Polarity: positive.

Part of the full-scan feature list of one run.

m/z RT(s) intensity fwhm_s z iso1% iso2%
245.889 383 1.2e1 9 - - -
536.185 383 5.1e0 4 - - -
102.966 383 4.1e0 8 - - -
135.973 385 1.6e1 18 - - -
179.071 385 6.1e0 9 - - -
178.994 387 1.8e1 11 - - -
189.928 387 1.1e1 10 - - -
103.961 387 9.1e0 19 - - -
184.924 389 1.1e1 13 - - -
149.932 390 1.1e1 10 - - -
109.969 391 1.8e1 11 - - -
487.158 391 1.1e1 7 - - -
303.858 391 9.7e0 12 - - -
121.957 391 5.1e0 6 - - -
188.426 391 5.1e0 6 - - -
391.278 392 1.2e1 7 - - -
191.142 394 1.1e1 4 - - -
257.855 394 6.1e0 8 - - -
165.983 394 4.1e0 12 - - -
114.959 395 2.1e1 11 - - -
313.903 395 1.6e1 13 - - -
116.970 395 1.4e1 6 - - -
108.515 395 1.0e1 10 - - -
102.509 396 1.7e1 35 - - -
102.008 396 6.0e0 6 - - -
126.969 398 1.6e1 21 - - -
149.022 398 5.1e0 12 - - -
119.961 399 1.4e1 14 - - -
155.005 399 8.1e0 11 - - -
112.016 400 1.8e1 13 - - -
153.957 400 1.3e1 21 - - -
147.945 400 1.1e1 7 - - -
187.927 401 1.7e1 12 - - -
178.994 401 1.6e1 10 - - -
111.521 401 8.1e0 5 - - -
161.975 402 1.0e1 9 - - -
281.044 402 6.1e0 7 - - -
304.860 403 1.6e1 15 - - -
297.087 403 1.4e1 10 - - -
163.969 403 5.1e0 13 - - -
